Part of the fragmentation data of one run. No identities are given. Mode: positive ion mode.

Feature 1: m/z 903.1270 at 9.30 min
903.127 100
900.652 22
900.150 20
901.153 11
737.508 3
679.460 3
899.144 3
899.676 3
117.090 2
621.417 2

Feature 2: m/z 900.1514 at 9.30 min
900.147 100
117.091 26
175.133 25
897.663 22
679.457 19
621.429 18
563.377 18
389.252 16
505.336 16
87.045 16

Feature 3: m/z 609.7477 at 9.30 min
609.748 100
175.134 7
99.082 6
525.352 5
306.207 4
267.173 4
233.178 4
438.795 4
81.029 4
325.224 4

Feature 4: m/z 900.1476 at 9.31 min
900.149 100
117.092 20
505.335 20
175.133 20
447.292 19
563.379 16
621.424 15
679.464 15
897.676 15
795.542 13

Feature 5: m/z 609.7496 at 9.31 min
609.752 100
117.091 8
175.133 5
505.341 4
267.177 4
389.253 4
81.031 4
351.232 3
438.296 3
467.314 3

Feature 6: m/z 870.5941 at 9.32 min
593.276 100
533.256 52
594.279 35
592.268 34
534.258 18
459.219 8
595.282 6
460.222 6
461.232 4
535.261 4

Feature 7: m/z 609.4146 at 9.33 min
609.412 100
117.091 11
267.177 5
99.083 5
247.829 4
563.377 4
305.872 4
186.125 3
81.031 3
447.285 3

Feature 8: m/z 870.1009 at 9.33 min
593.275 100
533.256 59
594.280 34
592.269 28
534.258 21
460.223 12
459.218 10
461.232 8
505.224 7
595.284 6

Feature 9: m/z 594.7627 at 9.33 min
117.089 100
137.106 60
186.124 56
175.132 52
215.145 44
236.237 44
108.086 39
81.031 33
195.804 32
264.266 29

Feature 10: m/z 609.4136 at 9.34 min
609.415 100
186.126 5
389.252 5
81.032 4
233.173 4
273.188 4
157.102 3
563.378 3
117.091 3
244.166 3

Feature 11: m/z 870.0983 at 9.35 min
593.276 100
533.255 62
594.279 38
592.268 33
534.258 18
460.224 14
459.219 12
461.231 11
505.225 7
595.282 7

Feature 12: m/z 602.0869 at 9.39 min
447.294 100
389.250 80
81.030 71
505.334 68
380.245 67
175.136 58
409.261 57
351.228 56
247.828 54
496.322 53

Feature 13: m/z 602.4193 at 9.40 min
186.125 100
273.186 97
248.165 93
117.089 92
244.164 91
215.148 89
247.831 88
389.250 88
447.289 88
101.095 83

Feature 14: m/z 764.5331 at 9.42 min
764.528 100
762.876 24
762.533 16
117.091 10
467.310 7
679.465 7
438.288 7
101.070 7
447.291 6
554.370 6

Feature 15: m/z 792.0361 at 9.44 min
792.037 100
789.562 36
789.054 27
157.122 25
788.551 18
790.064 17
227.203 14
371.248 11
117.090 9
293.200 9

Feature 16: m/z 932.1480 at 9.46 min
932.144 100
930.639 25
929.674 13
930.164 11
929.169 10
117.091 5
928.667 5
447.303 4
99.082 4
365.142 3

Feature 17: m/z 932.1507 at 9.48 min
932.147 100
929.672 19
929.166 19
930.644 16
930.173 6
175.131 6
928.663 5
679.472 4
117.092 4
447.289 3

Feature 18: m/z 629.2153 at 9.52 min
629.215 100
117.111 6
627.573 6
247.876 5
99.099 5
215.186 5
621.546 4
563.480 4
186.158 4
447.382 3

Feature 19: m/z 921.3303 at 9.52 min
117.113 100
917.293 77
175.166 66
233.218 52
302.264 48
215.186 42
244.211 40
101.114 40
563.481 38
273.236 36

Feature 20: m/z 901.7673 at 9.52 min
901.770 100
899.793 28
899.293 24
87.060 13
878.761 8
879.262 8
879.755 4
175.170 3
899.867 3
203.166 3

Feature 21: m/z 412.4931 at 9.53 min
412.494 100
83.102 10
394.483 8
95.104 6
166.929 5
112.143 4
359.438 4
189.064 4
97.122 4
216.186 4

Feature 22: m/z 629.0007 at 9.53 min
629.000 100
247.925 6
117.134 6
186.194 5
621.666 4
625.734 3
244.258 3
626.742 3
175.199 3
273.292 3

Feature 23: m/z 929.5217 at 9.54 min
929.519 100
621.655 24
505.525 22
679.721 22
853.911 22
563.591 21
737.783 18
447.464 16
117.136 15
795.842 14

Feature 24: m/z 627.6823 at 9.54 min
317.294 100
267.280 98
625.737 86
247.924 69
505.522 68
215.228 67
81.061 67
621.656 64
117.136 57
186.196 55

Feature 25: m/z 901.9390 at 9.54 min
901.943 100
899.965 27
899.464 25
87.076 14
879.432 9
878.925 9
879.945 4
842.568 4
203.207 4
880.446 2

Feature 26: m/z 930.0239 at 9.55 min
930.024 100
679.722 13
621.654 12
737.779 11
795.843 11
117.135 11
447.463 10
563.584 10
927.539 9
505.526 8

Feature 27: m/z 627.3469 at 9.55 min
625.738 100
317.293 93
117.136 90
267.280 69
447.463 55
325.344 51
247.926 51
305.988 47
186.195 47
244.260 44

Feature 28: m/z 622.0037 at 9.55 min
619.599 100
117.136 98
447.466 97
267.277 80
619.656 70
505.521 68
247.923 62
273.291 58
175.199 55
380.390 54

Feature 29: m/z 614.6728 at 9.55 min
108.127 100
117.135 64
175.198 59
215.232 49
611.623 44
233.266 43
447.463 37
157.181 35
319.313 32
115.119 32

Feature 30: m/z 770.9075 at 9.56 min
752.890 100
590.774 80
753.896 59
572.758 40
591.778 34
754.904 15
608.791 11
767.890 10
573.761 10
560.747 9

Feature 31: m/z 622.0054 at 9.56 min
619.602 100
247.922 95
117.135 70
81.062 69
619.657 62
409.421 61
175.198 60
563.593 59
447.461 52
438.456 48

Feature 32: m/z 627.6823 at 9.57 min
317.293 100
625.739 60
117.134 30
389.397 27
505.527 24
621.655 23
447.462 22
215.227 21
247.925 20
186.195 20

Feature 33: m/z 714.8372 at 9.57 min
414.457 100
415.458 32
714.832 23
339.396 17
711.802 13
712.806 8
201.240 8
215.258 7
229.281 7
238.235 6

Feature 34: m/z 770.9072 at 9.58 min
752.889 100
590.776 72
753.895 49
591.776 25
572.762 21
754.895 14
573.761 12
175.201 10
767.837 8
117.135 7

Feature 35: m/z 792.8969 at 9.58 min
792.897 100
482.494 5
101.110 4
789.856 4
233.264 3
117.136 2
244.263 2
99.115 2
163.174 2
790.896 2

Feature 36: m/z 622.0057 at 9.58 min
247.923 100
447.467 93
619.601 68
233.263 57
302.325 55
438.451 55
273.289 52
117.133 51
619.679 51
505.530 49

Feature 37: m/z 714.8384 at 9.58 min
414.457 100
415.467 27
339.398 22
711.777 14
215.263 11
158.141 11
321.379 9
712.807 9
403.402 8
340.394 6

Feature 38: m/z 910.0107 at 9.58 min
233.263 100
175.198 94
117.135 92
115.117 55
262.292 44
157.182 37
291.325 37
108.125 35
101.134 27
320.358 27

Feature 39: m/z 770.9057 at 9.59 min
752.890 100
590.776 70
753.893 48
591.779 30
572.755 24
117.135 17
87.076 13
767.899 13
592.784 11
768.888 10

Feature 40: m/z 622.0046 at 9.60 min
619.603 100
447.463 84
438.452 83
81.061 70
117.136 68
267.280 66
99.119 50
409.417 48
175.197 48
389.400 46

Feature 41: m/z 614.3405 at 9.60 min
108.126 100
117.135 96
166.191 58
157.184 58
233.263 55
175.200 50
215.230 42
99.117 39
195.877 38
87.077 36

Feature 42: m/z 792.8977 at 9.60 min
792.894 100
789.885 7
87.077 5
790.862 5
99.119 5
603.682 4
117.134 4
232.780 4
495.566 4
632.636 4

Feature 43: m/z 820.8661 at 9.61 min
820.866 100
818.891 21
117.135 20
818.382 19
175.197 16
764.814 12
101.109 12
99.117 11
817.858 10
233.266 10

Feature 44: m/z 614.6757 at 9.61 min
108.127 100
175.199 76
117.134 68
166.193 57
215.227 55
233.263 50
137.157 47
611.625 40
611.710 40
99.118 39

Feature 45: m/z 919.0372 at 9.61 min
117.135 100
175.199 80
244.259 63
331.354 60
505.529 59
447.464 54
273.289 52
233.263 52
99.118 48
621.658 46

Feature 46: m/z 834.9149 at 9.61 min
99.118 100
117.134 78
525.555 61
87.076 60
795.849 55
409.412 54
467.482 54
505.528 54
175.200 53
389.398 51

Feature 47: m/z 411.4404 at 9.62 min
411.441 100
135.143 4
175.147 3
275.321 3
159.148 3
99.135 3
149.163 3
177.197 3
214.258 3
261.301 2

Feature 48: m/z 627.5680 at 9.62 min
625.617 100
186.159 37
317.233 35
117.113 34
380.315 29
447.382 28
563.480 26
331.279 25
389.325 22
325.276 21

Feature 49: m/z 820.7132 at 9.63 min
820.712 100
818.231 41
818.727 40
117.114 29
157.152 29
764.676 28
817.745 17
764.343 16
797.701 16
206.180 15

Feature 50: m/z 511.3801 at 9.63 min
142.966 100
511.379 29
160.979 20
254.294 15
149.160 14
438.193 12
508.677 10
133.116 10
89.076 9
143.964 9

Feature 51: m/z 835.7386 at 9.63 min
835.739 100
438.376 36
117.113 31
833.764 26
583.507 26
554.479 25
447.380 21
496.417 20
186.163 18
525.957 18

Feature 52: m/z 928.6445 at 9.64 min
928.647 100
563.375 59
737.496 52
87.045 49
621.423 47
853.586 45
908.120 40
505.336 36
679.465 36
795.542 36

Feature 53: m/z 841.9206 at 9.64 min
841.919 100
840.270 24
839.938 18
839.585 10
525.348 9
117.092 8
679.452 7
496.330 7
783.877 6
641.437 6

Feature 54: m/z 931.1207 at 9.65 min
931.123 100
929.163 31
928.644 22
928.143 17
87.044 16
908.116 9
679.466 9
907.614 8
795.550 6
563.371 5

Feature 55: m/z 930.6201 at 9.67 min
930.622 100
928.645 28
928.145 26
87.045 8
907.619 8
908.116 3
737.499 3
853.588 3
908.611 3
679.458 3

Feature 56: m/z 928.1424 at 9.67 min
928.143 100
87.044 53
907.613 29
925.671 25
908.618 23
908.120 20
447.291 20
679.461 15
203.132 15
737.487 15

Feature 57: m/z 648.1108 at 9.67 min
337.105 100
648.110 75
645.507 8
215.145 8
186.123 8
175.133 7
338.116 7
117.089 7
646.495 7
645.474 6

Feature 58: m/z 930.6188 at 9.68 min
930.619 100
928.145 31
928.646 30
87.045 12
907.608 7
908.115 5
908.617 5
927.688 5
621.417 4
117.090 4

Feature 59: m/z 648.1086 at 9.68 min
648.108 100
337.104 86
645.472 8
361.234 8
338.108 8
646.454 6
117.090 6
233.173 5
175.135 5
115.074 5

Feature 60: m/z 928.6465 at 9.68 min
928.648 100
87.045 70
907.619 37
908.119 30
926.669 24
908.619 23
925.654 22
117.090 15
203.124 13
737.495 13

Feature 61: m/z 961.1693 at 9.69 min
961.168 100
959.664 27
958.189 14
958.690 12
959.199 8
792.596 6
957.686 5
563.373 4
115.074 4
337.105 3

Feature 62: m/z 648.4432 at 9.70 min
648.441 100
337.104 72
117.090 7
338.105 7
186.125 5
215.146 5
81.031 4
645.476 4
389.253 4
646.443 4

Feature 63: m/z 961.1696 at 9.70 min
961.167 100
959.657 21
958.192 16
958.686 14
959.189 7
117.092 5
563.373 5
795.543 4
957.698 3
679.461 3

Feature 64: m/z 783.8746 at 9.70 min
783.870 100
782.216 22
781.879 19
87.044 18
781.585 13
781.556 12
781.211 11
780.603 8
621.409 7
157.124 7

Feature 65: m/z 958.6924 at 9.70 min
958.692 100
795.545 33
117.090 27
447.296 21
679.455 21
621.418 19
957.181 19
955.693 18
796.563 16
389.254 14

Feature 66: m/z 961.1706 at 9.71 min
961.169 100
958.188 26
958.689 22
959.668 16
959.191 13
957.685 5
679.460 3
175.132 3
957.174 2
621.424 2

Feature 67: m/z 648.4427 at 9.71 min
648.444 100
337.106 55
338.110 7
117.090 5
447.291 5
186.124 4
389.248 3
646.785 3
505.329 3
267.173 3

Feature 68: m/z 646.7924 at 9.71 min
337.102 100
186.124 19
215.148 17
175.132 17
117.090 16
389.255 15
325.220 15
409.267 15
621.419 14
644.496 13

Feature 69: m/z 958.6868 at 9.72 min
958.690 100
621.429 19
737.501 18
505.340 17
563.378 17
175.135 16
955.708 15
795.544 14
853.583 14
956.213 14

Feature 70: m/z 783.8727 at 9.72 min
783.874 100
782.220 34
781.890 21
87.044 18
781.202 15
781.551 13
447.286 8
117.089 7
233.173 6
496.327 6

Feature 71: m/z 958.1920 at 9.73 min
958.187 100
679.462 24
505.338 23
117.090 21
447.293 17
737.503 16
389.253 16
795.548 14
621.411 14
619.400 13

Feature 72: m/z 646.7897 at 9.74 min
337.106 100
117.091 50
186.122 36
99.081 36
267.175 33
447.293 32
175.134 31
233.175 27
621.417 27
215.147 27

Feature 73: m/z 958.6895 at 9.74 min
958.691 100
117.091 32
795.538 26
621.418 26
737.503 23
679.463 21
563.374 16
505.336 15
956.233 13
955.697 12

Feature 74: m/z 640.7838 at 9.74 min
117.091 100
638.434 60
99.079 56
175.134 56
247.830 54
186.127 54
244.165 51
505.334 48
389.246 47
267.177 43

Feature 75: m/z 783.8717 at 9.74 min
783.875 100
781.887 20
782.221 18
87.043 11
781.545 10
447.293 8
496.332 8
737.501 8
389.256 7
781.209 7

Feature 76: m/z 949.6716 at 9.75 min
945.642 100
117.091 96
946.143 96
946.650 83
175.133 53
233.176 39
273.186 35
621.417 33
947.148 32
447.289 31

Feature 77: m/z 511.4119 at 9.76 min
511.413 100
142.938 48
282.279 18
254.247 13
253.266 10
227.143 8
144.083 7
310.313 6
509.505 6
469.319 6

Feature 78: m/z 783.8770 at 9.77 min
783.875 100
782.222 17
781.887 15
679.455 6
781.539 5
99.080 4
101.097 4
781.590 3
467.814 3
364.249 3

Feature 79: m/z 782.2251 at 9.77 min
782.224 100
87.043 35
467.312 32
554.364 30
621.418 28
737.502 27
496.325 26
302.206 25
325.214 25
779.609 24

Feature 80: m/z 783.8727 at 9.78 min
783.874 100
782.224 22
781.887 16
117.090 7
781.544 5
175.132 4
305.878 4
780.577 4
781.607 3
781.209 3

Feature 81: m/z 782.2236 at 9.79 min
782.219 100
117.092 68
737.507 63
779.589 54
779.517 47
87.044 47
525.362 44
331.223 39
554.367 39
780.560 39

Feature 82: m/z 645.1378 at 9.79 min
389.249 100
621.416 96
409.266 88
447.294 88
563.374 73
117.091 66
505.335 62
267.176 60
438.290 59
643.486 55

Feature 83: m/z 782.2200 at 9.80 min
782.221 100
780.541 25
117.091 25
175.133 19
780.228 19
87.044 18
99.081 18
525.349 18
505.340 16
779.585 14

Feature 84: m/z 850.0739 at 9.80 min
850.071 100
847.093 27
847.598 22
679.524 19
848.098 15
826.571 14
846.587 10
648.109 9
157.121 8
828.561 8

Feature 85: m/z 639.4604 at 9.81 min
117.091 100
447.291 86
99.080 68
438.291 67
496.330 61
505.333 54
248.161 52
267.178 51
409.263 50
81.032 47

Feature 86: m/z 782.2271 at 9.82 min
782.222 100
186.124 37
779.522 35
621.420 34
780.566 33
583.392 32
679.461 29
779.567 28
737.501 28
505.338 27

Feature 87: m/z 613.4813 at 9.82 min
613.476 100
301.179 54
611.387 29
611.893 19
333.201 12
329.208 11
279.194 10
611.535 9
582.364 8
610.069 8

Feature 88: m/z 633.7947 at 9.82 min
319.188 100
631.493 84
108.087 30
320.189 25
137.109 23
175.133 22
447.298 21
631.416 16
117.090 13
224.172 12

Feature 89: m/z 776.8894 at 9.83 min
117.091 100
496.335 99
175.131 84
99.079 78
583.394 77
438.285 75
525.351 72
157.123 70
505.338 70
621.423 69

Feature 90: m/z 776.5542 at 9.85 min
157.123 100
525.350 99
496.334 92
447.292 81
186.126 79
467.305 75
117.090 74
233.177 73
389.246 73
496.836 62

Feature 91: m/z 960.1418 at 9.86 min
960.143 100
958.187 67
957.667 35
957.165 26
87.043 9
737.501 9
853.584 7
937.136 7
679.462 7
795.537 7

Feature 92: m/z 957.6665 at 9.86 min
957.668 100
87.044 56
737.501 55
679.454 49
937.139 37
563.380 32
117.089 32
795.542 31
621.419 30
911.633 28

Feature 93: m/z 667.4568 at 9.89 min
667.457 100
665.507 9
325.210 7
267.178 6
247.158 5
664.477 5
499.373 5
665.945 5
286.861 5
665.793 4

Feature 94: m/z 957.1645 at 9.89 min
957.169 100
87.044 80
937.137 64
936.631 62
563.379 57
795.542 41
679.463 37
954.669 35
117.091 32
853.578 29

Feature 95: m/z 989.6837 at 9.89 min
989.686 100
987.708 22
987.219 14
986.712 10
117.094 9
737.494 6
986.216 5
505.352 4
960.638 4
911.622 4

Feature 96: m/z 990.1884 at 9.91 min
990.185 100
988.682 49
987.717 19
987.210 16
988.223 12
986.212 7
986.690 6
679.449 4
505.329 4
621.424 3

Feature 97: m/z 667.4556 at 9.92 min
667.455 100
117.093 6
305.873 6
186.127 6
175.131 6
81.032 5
665.801 4
244.166 4
563.366 4
389.248 4

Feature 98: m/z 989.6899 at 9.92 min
989.688 100
987.218 17
987.717 12
117.092 4
986.702 4
853.595 3
679.458 3
986.195 3
960.670 3
795.543 3

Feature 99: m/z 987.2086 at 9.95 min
987.212 100
737.504 35
911.617 27
99.079 21
505.329 21
854.576 20
679.460 20
984.728 20
853.583 19
563.365 19

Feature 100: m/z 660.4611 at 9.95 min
657.776 100
657.440 84
658.111 69
117.090 68
175.131 52
389.252 50
81.031 46
657.543 42
409.770 41
233.172 31

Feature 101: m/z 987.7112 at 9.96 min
987.712 100
679.457 22
986.183 22
117.090 16
563.377 16
737.514 16
911.616 15
984.730 14
853.584 13
621.424 13

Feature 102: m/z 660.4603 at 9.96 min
657.779 100
657.448 74
658.108 52
505.335 49
175.134 45
117.092 42
233.176 39
99.080 36
657.517 35
447.294 35

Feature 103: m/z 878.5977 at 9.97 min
878.591 100
876.651 20
876.605 19
874.596 17
876.119 17
875.637 16
875.674 13
856.111 11
875.592 9
856.086 9

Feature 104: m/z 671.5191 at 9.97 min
667.790 100
668.125 88
668.458 38
671.517 18
668.796 17
667.457 11
387.252 9
669.124 5
669.454 5
669.942 4

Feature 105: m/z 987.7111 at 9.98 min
987.708 100
985.237 20
986.197 20
679.457 19
795.534 19
737.498 18
175.131 16
853.593 15
157.124 14
87.043 14

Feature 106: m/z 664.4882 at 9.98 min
447.291 100
505.333 95
117.089 89
621.421 73
389.256 72
273.186 70
99.080 63
267.176 57
175.134 57
87.043 57

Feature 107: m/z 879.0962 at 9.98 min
879.101 100
876.117 43
877.116 32
876.624 22
856.089 10
875.663 10
875.591 10
99.080 8
783.865 8
854.590 8

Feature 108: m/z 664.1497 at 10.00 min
117.091 100
409.268 88
389.252 72
267.176 72
467.315 67
233.177 65
447.292 65
175.133 63
305.872 63
563.370 59

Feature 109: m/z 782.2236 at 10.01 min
782.223 100
117.091 34
438.290 31
525.353 30
554.374 29
467.309 27
737.501 27
99.080 26
679.454 22
175.137 22

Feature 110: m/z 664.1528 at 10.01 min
117.091 100
267.176 94
563.378 92
409.267 84
247.832 80
505.333 73
447.293 67
621.418 64
305.873 59
389.249 58

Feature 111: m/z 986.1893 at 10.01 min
986.186 100
679.458 58
737.506 54
853.587 50
795.541 41
563.378 39
87.045 38
966.169 36
621.415 34
117.090 33

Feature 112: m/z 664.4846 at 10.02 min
117.090 100
247.832 84
244.166 69
186.123 66
389.249 66
215.145 65
447.295 60
99.080 60
505.336 59
621.413 57

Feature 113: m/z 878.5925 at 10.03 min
878.602 100
876.630 27
876.121 26
594.282 25
874.640 19
874.606 14
596.288 12
875.604 12
595.286 12
855.587 12

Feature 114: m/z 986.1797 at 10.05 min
986.182 100
87.044 59
563.381 59
795.549 46
853.582 43
679.463 43
117.092 42
737.503 42
621.416 40
965.660 38

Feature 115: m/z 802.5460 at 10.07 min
802.540 100
800.558 49
87.044 31
799.590 23
800.892 22
783.881 16
667.459 15
798.868 14
799.519 12
799.253 11

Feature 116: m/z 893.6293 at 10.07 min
893.623 100
539.243 95
540.243 33
891.663 18
841.923 15
615.263 12
891.144 12
842.241 10
616.252 10
157.124 9

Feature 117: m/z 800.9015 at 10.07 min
797.593 100
87.045 91
487.320 72
797.640 68
799.234 66
798.915 47
800.896 44
783.541 41
798.874 41
798.565 37

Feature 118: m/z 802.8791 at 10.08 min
802.878 100
800.886 60
800.564 44
801.238 34
783.547 22
799.567 19
799.652 14
783.880 12
800.229 12
799.512 10

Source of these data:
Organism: Homo sapiens
MS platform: maXis
Material: feces
Data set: Danone fermentation study
Accession: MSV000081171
